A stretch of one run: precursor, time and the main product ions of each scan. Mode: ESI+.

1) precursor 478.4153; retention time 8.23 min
98.9831:17 195.1244:5 311.2950:100 312.2964:16 461.3803:10

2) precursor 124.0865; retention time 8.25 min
107.0628:4 124.0866:100

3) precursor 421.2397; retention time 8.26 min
95.0862:52 127.1463:32 146.9801:24 149.1312:25 171.1036:21 177.1157:25 203.0446:32 221.0588:25 227.1879:22 239.1464:26 283.2669:25 311.2946:29 312.0325:19 312.2993:23 312.8098:25 313.2612:42 321.1466:100 322.1621:27 363.2016:16 383.3294:17 387.1889:18 419.2890:21

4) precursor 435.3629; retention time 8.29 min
98.9840:100 116.9974:4 267.1733:5 311.2949:10 433.2982:13

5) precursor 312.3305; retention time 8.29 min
121.1006:9 142.0792:5 148.1191:7 211.0781:10 259.2437:6 270.2744:8 275.0889:6 276.1929:7 277.1898:6 310.3105:6 312.3293:100

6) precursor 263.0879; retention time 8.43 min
136.0505:25 158.0501:22 201.0909:16 205.0807:15 206.0845:37 214.2126:21 217.0450:18 229.1458:12 234.0818:19 235.0827:100 236.0894:15 246.0777:21 261.2705:12

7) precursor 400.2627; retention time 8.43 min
83.0865:10 98.9625:5 101.0974:67 125.0002:7 141.1610:5 166.1356:6 182.0665:6 184.0748:7 199.0724:91 202.0458:5 212.8450:4 243.1003:9 286.1391:4 299.0766:5 299.1629:100 300.1714:11 301.1631:5 353.2387:7 371.2597:8 380.2967:5 380.3794:6 382.4129:6 397.1048:5

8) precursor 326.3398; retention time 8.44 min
81.0712:6 84.0803:7 159.0783:5 249.1848:8 260.8709:6 276.2889:7 277.2240:6 282.2737:5 282.3124:5 284.2627:10 284.2942:30 285.3050:11 307.2988:6 310.3169:4 311.3229:6 324.3261:15 326.3436:100

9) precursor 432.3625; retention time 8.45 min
98.9841:100 109.1000:21 116.0497:5 116.9948:10 189.1256:7 197.0127:9 213.0127:5 215.9830:4 267.1725:7 311.2975:5 430.3054:5 432.3589:7

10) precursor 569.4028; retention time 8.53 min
81.0309:16 101.0956:20 109.1006:6 115.1155:15 117.0933:12 123.1153:6 159.1361:6 175.1338:7 185.1328:11 227.2028:7 244.1853:6 260.1953:6 261.1319:6 282.2778:10 310.3222:6 311.2963:11 311.3168:11 313.2699:6 331.2573:7 349.2633:10 358.2813:7 371.2388:6 399.1648:7 511.4061:6 566.5970:6 567.4442:7 567.4915:8 569.4067:100

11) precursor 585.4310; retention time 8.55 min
83.0828:8 97.1035:9 117.0935:12 127.1454:10 131.0863:9 177.1107:22 197.1127:12 227.2027:13 261.3134:12 282.2938:9 283.9489:10 311.3000:11 326.3042:9 328.9476:10 344.3396:12 345.3564:9 347.0867:10 351.2856:9 355.3419:12 407.2820:9 475.7532:9 558.0224:43 566.5334:9 582.4081:100 582.9061:49 583.4098:29 583.9246:19 585.4231:67

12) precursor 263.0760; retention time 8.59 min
91.0557:44 132.0456:35 165.0688:40 167.0780:51 189.0916:40 190.0677:29 219.0874:100 234.0756:35 235.0876:67 261.1335:33

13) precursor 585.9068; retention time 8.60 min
81.0670:16 86.0636:16 99.0799:16 117.0878:14 131.0629:11 133.0875:10 144.1002:9 177.1274:13 183.1714:11 191.1761:9 215.1365:16 227.2009:100 228.2025:19 239.1781:11 255.2364:17 284.2742:10 291.2072:10 346.3642:15 351.7093:12 407.3517:9 436.2649:14 487.3237:19 524.3089:12 558.0145:15 573.3683:9 582.4012:13 583.4583:20 585.9125:27

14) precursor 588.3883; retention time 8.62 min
115.1143:10 133.0832:8 135.1191:9 137.1293:7 154.1116:8 169.8501:11 175.1334:28 221.2306:8 227.1164:7 227.1995:79 228.2066:23 233.1769:7 234.1725:7 249.8372:8 279.1908:8 283.2643:7 297.2873:7 310.3152:16 345.3676:7 393.9722:7 527.6596:8 544.3217:9 585.3992:22 585.4515:8 586.0529:14 586.4008:9 586.4492:11 588.3840:100

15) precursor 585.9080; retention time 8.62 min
81.0686:18 95.0867:25 117.0559:31 122.8675:24 133.0889:15 145.1003:20 157.0977:16 175.1363:52 204.1594:14 210.8095:16 227.2026:100 227.2344:18 233.1765:22 241.2060:14 244.1439:14 250.9378:14 260.1765:16 283.2629:29 314.3214:23 323.7164:16 329.2333:19 466.4110:14 476.0014:21 538.2573:14 558.3802:20 582.3644:15 582.8615:18 583.4447:40

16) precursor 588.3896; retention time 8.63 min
87.0424:10 88.0459:6 89.0595:6 98.9865:6 108.0874:6 115.1097:8 116.1145:7 117.0897:34 171.1393:6 173.1506:18 175.1332:25 177.1395:6 189.1213:6 199.1681:12 227.2005:67 228.2042:9 233.1729:8 273.2080:6 311.2928:7 346.2305:7 367.2462:6 525.4203:10 558.0020:10 576.3511:6 585.3855:12 586.0485:26 586.4005:9 588.3842:100

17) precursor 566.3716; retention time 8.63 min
81.0328:8 87.0431:10 133.0876:8 145.0846:15 175.1298:11 181.1523:10 193.0642:8 197.1283:8 199.1626:8 227.2028:100 233.1821:10 267.0835:8 281.2916:18 282.2318:11 282.2847:40 284.2603:8 284.3016:16 310.3125:52 311.2844:15 311.3096:17 321.3236:9 341.1929:10 345.2256:13 374.3459:13 421.2579:9 544.8853:8 563.9133:8 564.5284:8

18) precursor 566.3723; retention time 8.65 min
95.0829:14 97.0990:14 109.1046:12 117.0564:29 128.0675:11 131.0726:13 133.0898:12 169.1080:11 199.1687:14 227.1994:97 228.2006:40 229.1989:15 259.0882:17 271.8394:20 282.2792:51 283.2817:30 291.1983:14 296.2805:15 298.2719:11 300.2972:15 309.2755:16 309.3010:11 310.3117:57 311.3040:13 563.3279:21 563.3973:20 563.5336:18 566.3696:100

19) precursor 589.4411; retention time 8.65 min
86.0582:46 99.0764:42 115.1128:54 117.0912:82 119.0889:17 133.1090:19 173.1107:20 173.1520:75 175.1311:77 215.1347:19 219.1373:17 227.1962:26 228.2082:46 233.1705:46 291.2166:17 310.3081:100 311.2928:27 339.3249:29 347.2471:29 456.3720:19 477.4709:18 510.9736:26 558.0476:25 586.0573:22 586.4111:30 587.0674:17 587.3959:26 587.4296:22

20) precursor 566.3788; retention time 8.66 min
113.1322:18 117.0624:19 117.0888:48 175.1330:18 191.1158:17 195.1249:14 197.1189:15 227.2011:100 228.2057:48 266.2496:18 281.1776:15 282.2327:16 282.2829:30 283.2864:14 299.3026:23 309.3269:16 310.3103:52 333.1919:14 350.2551:16 380.2464:14 399.3956:19 404.3456:18 453.0715:21 467.3712:14 555.9618:17 563.3787:48 563.9164:41 564.5292:17

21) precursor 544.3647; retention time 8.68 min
81.0265:7 107.0875:11 117.0937:9 151.0702:10 165.1120:7 175.1355:26 179.1789:12 182.8938:16 184.1765:12 220.0817:9 227.2030:100 234.1758:12 284.8127:9 295.2504:8 296.3378:7 311.2945:16 312.2972:8 313.2716:7 393.1705:8 419.3138:7 502.1891:8 516.8618:8 524.3502:12 525.3736:15 541.3647:8 541.4038:12 541.5481:14 544.3602:67

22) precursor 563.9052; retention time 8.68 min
97.1005:17 117.0957:17 199.1476:16 227.2022:75 228.2064:20 233.1808:19 255.2386:19 260.0450:16 263.0839:16 267.2687:17 281.2997:19 282.2825:83 283.2825:31 309.3327:17 310.3129:66 311.2892:29 311.3244:30 323.2022:16 327.3334:37 433.4046:20 457.2551:15 517.3203:18 545.3284:21 548.5024:16 552.3341:22 557.4304:16 561.3224:100 562.3244:23

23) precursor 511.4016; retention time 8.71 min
89.0589:12 151.0980:11 190.9005:7 220.8857:10 227.2012:13 228.2077:16 253.1788:9 261.0638:8 266.8505:8 275.1070:7 283.2606:19 284.3078:9 285.1806:10 288.2312:11 298.9373:7 299.2563:6 337.1912:10 351.7728:6 411.2687:6 451.3088:7 496.3344:7 508.3316:7 508.5423:74 509.0490:7 509.4242:6 509.4763:8 509.5463:24 511.3981:100

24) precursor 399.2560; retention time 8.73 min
83.0854:6 101.0981:19 143.0089:12 199.0724:60 299.1638:100 300.1636:12

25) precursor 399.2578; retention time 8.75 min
83.0826:12 98.9836:8 101.0565:5 101.0939:24 106.0511:4 124.9958:7 199.0730:81 200.0774:10 225.0741:5 295.1807:4 299.1007:5 299.1617:100 300.1654:28 397.3569:8

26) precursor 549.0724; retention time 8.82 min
85.0289:20 94.9599:19 114.0932:24 115.0763:51 117.0873:23 133.0896:25 137.1054:23 146.1098:28 175.1306:40 177.1454:26 199.1654:51 207.1365:17 214.1585:18 233.1753:19 234.1662:19 255.2330:17 264.0714:25 279.2518:23 283.2826:35 294.2752:22 296.2607:21 297.2886:18 298.3422:100 311.2988:21 326.0914:23 335.2670:19 396.4091:22 547.3600:26

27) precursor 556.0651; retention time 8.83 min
81.0295:6 87.0443:5 101.0991:5 117.0927:5 157.1026:5 215.1419:4 233.1796:4 282.2773:4 357.3053:4 378.2906:5 438.2360:4 530.8632:4 552.6414:11 553.4074:100 553.6464:4 554.2946:6 554.3298:5 554.4182:26 554.4662:5

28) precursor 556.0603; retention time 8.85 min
87.0463:30 88.9725:12 99.0793:10 102.0654:9 115.0745:22 117.0919:34 124.0840:9 133.0875:15 175.1355:28 177.1184:11 203.1086:11 214.1326:9 215.1452:31 227.1997:14 233.1754:11 261.1686:11 280.2766:11 283.2679:11 311.2982:9 401.3496:9 536.3669:12 538.5336:15 552.5037:11 552.6306:21 553.4135:100 554.2543:10 554.4091:38 554.5099:11

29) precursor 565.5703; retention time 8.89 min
81.0300:6 99.0799:6 117.0904:7 179.1047:3 186.1237:13 233.1765:5 281.2924:5 282.2794:75 283.2815:10 299.3039:20 309.3240:12 310.3110:64 311.3195:11 312.3159:5 327.3406:9 371.2405:4 501.3723:4 562.3348:4 563.3715:8 565.5701:100

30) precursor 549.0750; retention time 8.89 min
81.0699:11 100.0844:12 115.0780:20 117.0926:65 118.0990:12 175.1310:100 199.1705:11 204.1634:11 210.8723:12 212.0027:17 249.2218:12 251.1628:12 291.2140:19 298.3430:47 299.3091:15 299.3487:11 305.2216:12 336.1753:14 347.1776:12 377.0741:18 451.2431:13 471.0790:12 493.9987:17 499.8607:15 532.7449:20 537.4097:13 541.8906:12 547.3874:24

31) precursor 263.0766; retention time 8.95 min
162.0903:29 177.0209:27 197.0727:21 206.0897:31 207.0910:18 219.0874:59 234.0736:44 235.0886:100 241.9224:31 244.0674:25 246.0803:17

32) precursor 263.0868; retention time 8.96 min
131.0398:33 165.0706:33 190.0624:30 205.0776:41 211.0671:36 219.0922:100 229.1462:34 234.0828:69 235.0707:53 235.0948:64 236.0857:30 243.1962:42 245.0704:34 261.1292:97

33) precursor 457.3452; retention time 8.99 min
216.2103:9 235.1339:9 285.2485:5 293.2124:6 332.2895:5 356.2076:7 412.2008:6 412.9896:5 441.3626:5 455.1632:6 455.3054:10 457.3460:100

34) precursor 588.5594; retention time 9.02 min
87.0425:15 89.0608:9 95.0864:10 131.0858:11 141.1068:10 146.1134:11 175.1354:10 178.1096:9 185.1361:11 258.1502:9 287.2575:9 290.9212:10 309.2845:9 347.3218:9 373.2310:15 397.2648:10 405.3088:9 409.1093:10 421.2262:20 435.2129:9 475.3058:9 532.2405:15 558.0263:9 585.1905:15 585.3967:11 585.4601:9 586.0317:27 588.5540:100

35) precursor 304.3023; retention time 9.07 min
80.0494:13 113.0621:7 135.1180:6 192.0674:12 225.1893:6 258.1793:5 264.0738:4 283.0768:5 284.8120:5 302.2049:4 302.3017:4 304.3004:100

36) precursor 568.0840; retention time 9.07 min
117.0920:13 146.1122:5 175.1347:6 233.1780:4 281.2956:13 282.2798:85 283.2828:17 299.3080:25 309.3271:17 310.3107:87 311.3133:24 327.3350:19 565.5673:100 566.5695:48

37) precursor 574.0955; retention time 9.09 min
81.0312:25 81.0722:9 87.0457:18 99.0801:39 108.0882:9 115.0728:11 117.0902:100 146.1125:26 151.0791:11 175.1343:33 176.1360:13 186.1239:25 203.1349:13 215.1395:12 217.0509:10 233.1798:63 244.1712:12 245.9339:9 273.1791:10 323.3246:9 332.2069:9 347.2139:9 367.2731:11 438.8205:10 487.3204:18 488.3107:12 571.4222:15 572.4196:16

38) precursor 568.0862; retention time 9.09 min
117.0912:12 175.1304:5 281.2968:16 282.2785:100 283.2823:20 284.2842:5 299.3043:20 309.3259:18 310.3107:97 311.3148:31 327.3373:19 565.5659:74 566.5705:39

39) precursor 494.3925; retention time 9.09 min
87.0458:11 98.9835:100 133.0768:7 142.9829:5 173.0223:7 222.0715:5 233.1715:5 250.2603:8 256.2298:5 267.1748:16 282.8073:6 283.1828:6 344.8293:4 375.3535:4 391.3076:4 415.2321:4 431.0928:7 435.3648:23 436.3150:6 478.3376:7 491.3509:12 491.4117:12 492.5342:5 494.3931:7

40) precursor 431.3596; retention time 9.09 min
98.9838:100 113.1308:4 165.0882:11 167.0776:8 182.9902:4 200.1517:4 204.1925:4 251.1952:5 263.0526:4 283.2578:4 331.3025:5 353.8367:4 429.2893:20 429.3741:14 431.3564:17

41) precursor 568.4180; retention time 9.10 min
117.0913:5 146.1157:6 175.1314:5 281.2942:14 282.2797:93 283.2829:21 299.3053:14 300.3127:6 309.3260:18 310.3103:100 311.3132:31 312.3160:4 327.3365:12 328.3404:6 565.5685:63 566.5693:39

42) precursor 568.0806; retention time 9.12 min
117.0924:6 281.2955:11 282.2798:77 283.2822:18 299.3059:23 309.3269:10 310.3096:100 311.3137:21 327.3401:14 565.5669:58 566.5685:36

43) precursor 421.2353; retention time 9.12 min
89.0575:6 133.0788:5 186.1412:5 217.1275:4 239.0354:8 247.0824:5 307.0254:5 313.1456:4 321.1457:21 377.3325:4 380.2030:4 402.1495:5 419.1224:6 419.2658:4 421.2362:100

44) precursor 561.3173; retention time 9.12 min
89.0582:5 124.0880:23 205.8490:6 210.1272:4 281.2940:18 282.2792:100 299.2953:10 309.2902:4 309.3282:24 310.3087:80 327.3360:22 391.2045:5 447.2698:6 515.3240:4 516.3190:5 558.5764:5 558.8729:4 559.3751:31 561.3222:29

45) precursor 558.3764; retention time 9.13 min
87.0416:19 124.0874:100 146.0554:12 159.1226:17 168.0502:9 173.1250:17 183.0482:19 190.1254:12 211.2134:9 220.8861:8 229.0101:9 238.2594:9 247.1440:12 251.2687:9 282.2752:12 292.2107:8 311.2974:10 313.2695:9 344.3216:8 356.1422:9 371.2455:10 392.2126:10 423.3237:9 499.3031:10 556.3212:10 556.3589:14 556.4619:13 558.3701:43

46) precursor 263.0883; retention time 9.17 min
115.0577:25 121.0480:25 130.0372:26 132.0434:50 179.0752:26 180.0852:22 185.0814:26 190.0650:34 206.0851:67 207.0975:20 208.0774:19 208.1035:35 209.0795:21 218.0871:78 232.8204:38 234.0847:100 235.0874:95 236.0887:25 244.1293:27 258.1216:23 261.1295:30

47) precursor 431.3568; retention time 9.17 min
98.9840:100 116.9941:13 151.0674:5 165.0913:9 167.0689:22 177.1116:8 188.0865:4 189.0885:13 283.2690:5 305.2628:6 429.2839:19 429.3171:22 429.3684:8 431.3513:19

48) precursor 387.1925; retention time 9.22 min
81.0660:6 91.0590:6 111.0792:5 137.0988:6 197.0694:6 211.1968:6 283.1501:6 283.2780:9 330.3411:10 339.3443:8 341.1997:23 351.2056:5 369.4028:6 385.2570:38 385.2908:23 385.3195:11 387.1970:100

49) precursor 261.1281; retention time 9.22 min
111.1213:12 113.9642:14 178.1023:14 180.0744:13 206.0782:9 207.0649:17 219.0883:38 220.0929:10 226.8880:11 230.9914:17 231.0226:12 234.0779:42 235.0839:25 235.1377:17 259.1611:14 261.1264:100

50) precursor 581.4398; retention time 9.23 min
83.0870:1 130.0892:1 134.0888:1 151.1492:1 157.1066:2 159.1389:1 186.1231:2 189.0705:2 195.1480:2 199.0928:2 207.0049:2 207.1337:2 233.1756:3 240.9909:1 255.2326:2 282.2735:3 283.2620:1 297.2674:2 327.3373:2 475.9901:2 528.5710:2 577.3733:1 578.3013:1 578.3993:2 578.6654:4 579.2435:4 579.5410:1 581.4398:100

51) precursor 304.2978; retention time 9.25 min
85.1016:9 174.0870:6 289.1600:8 302.2964:7 302.3339:4 304.2973:100

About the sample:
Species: Homo sapiens
Mass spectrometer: maXis
Study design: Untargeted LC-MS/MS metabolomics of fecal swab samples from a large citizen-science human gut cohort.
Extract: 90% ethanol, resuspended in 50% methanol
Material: feces
Clinical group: unhealthy (not otherwise specified)
Data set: AmericanGut3K dataset
MassIVE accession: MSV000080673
